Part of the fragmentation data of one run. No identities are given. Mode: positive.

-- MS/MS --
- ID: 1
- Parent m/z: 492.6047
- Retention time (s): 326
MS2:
102.1281 : 100, 165.0890 : 6, 307.1036 : 4
363.1830 : 13, 391.2804 : 6, 419.2247 : 11
462.7750 : 5, 475.2928 : 11, 475.3217 : 4
475.4326 : 11

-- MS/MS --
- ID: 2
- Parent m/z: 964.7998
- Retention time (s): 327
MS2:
312.3613 : 45, 964.7990 : 100

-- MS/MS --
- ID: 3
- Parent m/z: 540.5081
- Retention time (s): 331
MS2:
59.0626 : 12, 88.1133 : 10, 145.1069 : 1
165.0954 : 4, 191.1005 : 9, 253.1128 : 21
264.2695 : 3, 312.3528 : 6, 463.3900 : 2
482.4619 : 7, 522.5490 : 2, 523.3109 : 7
523.3479 : 5, 523.4053 : 7, 523.4302 : 7
540.5084 : 100

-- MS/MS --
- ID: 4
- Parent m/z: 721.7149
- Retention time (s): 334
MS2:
184.0725 : 48, 185.0760 : 9, 282.3157 : 8
326.3406 : 7, 354.3716 : 25, 368.3510 : 100
368.4230 : 11

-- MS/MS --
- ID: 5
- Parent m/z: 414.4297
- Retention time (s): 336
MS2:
59.0631 : 25, 60.0661 : 10, 88.1120 : 11
102.1309 : 7, 301.1313 : 10, 302.1468 : 18
337.3521 : 7, 354.3681 : 33, 354.3901 : 14
355.3740 : 100, 356.3718 : 7, 397.2904 : 5
397.3739 : 9, 397.4102 : 10, 414.4316 : 90

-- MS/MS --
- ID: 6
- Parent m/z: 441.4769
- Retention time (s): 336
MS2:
88.1131 : 99, 340.3589 : 7, 354.3730 : 28
383.3968 : 4, 423.3947 : 4, 441.4764 : 100

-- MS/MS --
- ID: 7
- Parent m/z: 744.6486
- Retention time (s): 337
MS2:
354.3741 : 100, 391.2782 : 5, 744.6493 : 30

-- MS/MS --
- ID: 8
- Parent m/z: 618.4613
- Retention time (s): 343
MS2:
88.1135 : 24, 149.0302 : 2, 298.3403 : 4
298.3622 : 1, 338.3737 : 7, 339.3774 : 3
339.3975 : 2, 340.4012 : 4, 562.3979 : 11
600.5737 : 4, 618.4591 : 100

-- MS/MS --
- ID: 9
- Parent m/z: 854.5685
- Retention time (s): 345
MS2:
184.0727 : 11, 577.5163 : 16, 671.4904 : 1
795.4758 : 2, 837.5472 : 2, 854.5654 : 100

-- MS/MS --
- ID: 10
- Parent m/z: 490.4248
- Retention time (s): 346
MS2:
282.3155 : 33, 299.3479 : 5, 324.3268 : 8
472.4108 : 82, 490.4208 : 100

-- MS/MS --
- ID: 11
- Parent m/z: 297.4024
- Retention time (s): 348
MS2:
121.0281 : 5, 149.0238 : 100, 150.0268 : 74
205.0833 : 5, 206.0869 : 16, 206.0991 : 7
279.2271 : 5, 280.1664 : 29

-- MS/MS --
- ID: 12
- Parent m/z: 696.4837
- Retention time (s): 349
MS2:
290.2900 : 9, 298.3475 : 15, 309.2412 : 63
311.2713 : 8, 386.2345 : 6, 388.2700 : 33
493.2375 : 12, 493.2542 : 8, 511.2479 : 7
549.3079 : 7, 555.4792 : 37, 567.3083 : 18
581.5266 : 14, 623.3644 : 29, 623.3912 : 20
661.4061 : 11, 661.4424 : 74, 679.4426 : 100

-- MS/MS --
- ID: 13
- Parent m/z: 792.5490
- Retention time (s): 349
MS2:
184.0730 : 12, 339.2916 : 1, 605.5386 : 2
606.5452 : 2, 607.5462 : 5, 649.5152 : 26
775.5314 : 5, 792.5541 : 100

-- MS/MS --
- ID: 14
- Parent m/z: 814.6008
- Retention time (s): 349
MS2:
184.0735 : 10, 629.5413 : 14, 673.5059 : 19
756.5486 : 100, 814.6016 : 20

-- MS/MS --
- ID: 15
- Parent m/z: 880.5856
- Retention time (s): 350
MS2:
184.0721 : 5, 603.5322 : 100, 863.5673 : 17
880.5819 : 79

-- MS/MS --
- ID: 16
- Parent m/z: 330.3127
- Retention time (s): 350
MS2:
91.0555 : 10, 147.1026 : 2, 149.0241 : 18
205.0885 : 4, 216.1680 : 1, 295.2329 : 1
295.2619 : 1, 313.1435 : 21, 313.2404 : 1
330.3171 : 100

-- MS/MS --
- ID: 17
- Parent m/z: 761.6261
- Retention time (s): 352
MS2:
184.0724 : 24, 703.5717 : 100

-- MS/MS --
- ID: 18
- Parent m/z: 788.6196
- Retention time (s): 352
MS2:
339.2889 : 4, 352.2845 : 4, 603.5311 : 100
647.5011 : 15

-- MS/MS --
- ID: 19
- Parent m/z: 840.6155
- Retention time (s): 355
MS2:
184.0723 : 11, 651.5339 : 10, 655.5547 : 20
698.5181 : 8, 699.5214 : 60, 782.5662 : 100

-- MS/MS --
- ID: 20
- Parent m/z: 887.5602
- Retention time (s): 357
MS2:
341.3051 : 10, 627.5334 : 100, 702.5503 : 18
789.6415 : 17, 887.5541 : 95

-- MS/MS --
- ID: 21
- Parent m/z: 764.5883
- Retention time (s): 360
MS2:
337.2728 : 14, 579.5254 : 6, 623.5002 : 100
706.5364 : 22

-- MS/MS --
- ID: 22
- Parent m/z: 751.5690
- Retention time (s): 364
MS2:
339.2870 : 1, 390.2810 : 3, 476.3092 : 1
476.3323 : 2, 504.3493 : 1, 566.5297 : 1
568.4991 : 11, 578.5120 : 6, 578.5443 : 1
625.5277 : 6, 692.4548 : 1, 692.4841 : 8
692.5179 : 11, 733.5836 : 2, 751.5648 : 100

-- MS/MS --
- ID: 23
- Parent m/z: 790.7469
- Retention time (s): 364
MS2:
184.0728 : 14, 603.5323 : 4, 604.5359 : 5
605.5397 : 32, 649.5164 : 5, 732.5511 : 100

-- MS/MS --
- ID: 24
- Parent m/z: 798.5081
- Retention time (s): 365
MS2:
149.0225 : 14, 184.0708 : 28, 208.0013 : 25
279.1621 : 24, 361.2809 : 10, 391.2876 : 100
408.3151 : 14, 591.5308 : 21, 599.4959 : 13
613.5123 : 45, 613.5302 : 32, 613.5517 : 87
613.5851 : 9, 618.5872 : 26, 657.5717 : 9
738.5618 : 19, 740.5347 : 10, 780.6328 : 25

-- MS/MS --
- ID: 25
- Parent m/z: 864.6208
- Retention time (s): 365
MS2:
184.0727 : 10, 806.5656 : 100, 864.6155 : 19

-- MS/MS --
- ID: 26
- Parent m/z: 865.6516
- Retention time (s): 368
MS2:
184.0728 : 9, 724.5349 : 11, 806.5667 : 8
807.5701 : 100

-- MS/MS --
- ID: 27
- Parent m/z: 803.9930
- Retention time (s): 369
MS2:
184.0713 : 46, 413.2677 : 23, 599.5001 : 12
603.5277 : 15, 604.5419 : 14, 618.5519 : 100
621.4787 : 23, 621.5086 : 8, 662.5158 : 8
718.5989 : 10, 745.4545 : 11, 745.4826 : 29
758.5539 : 11, 782.5435 : 9, 782.5875 : 22
783.5702 : 48, 783.6190 : 7, 784.5806 : 6

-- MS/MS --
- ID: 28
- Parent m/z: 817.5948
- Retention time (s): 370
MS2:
184.0731 : 14, 630.5491 : 5, 632.5612 : 14
758.5665 : 8, 759.5692 : 100, 806.5667 : 4
817.5994 : 61

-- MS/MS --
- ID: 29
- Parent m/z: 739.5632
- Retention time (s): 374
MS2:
265.2652 : 1, 556.5046 : 13, 559.5659 : 2
624.4974 : 2, 680.4969 : 24, 739.5660 : 100

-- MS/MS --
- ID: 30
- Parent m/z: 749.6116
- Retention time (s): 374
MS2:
184.0715 : 22, 563.5298 : 1, 564.5444 : 7
608.5073 : 1, 749.6076 : 100

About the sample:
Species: Mus musculus
Time: 16 weeks of age
Material: dorsal root ganglia
Strain: C57BL/6
Treatment: high-fat diet plus streptozotocin
Dataset: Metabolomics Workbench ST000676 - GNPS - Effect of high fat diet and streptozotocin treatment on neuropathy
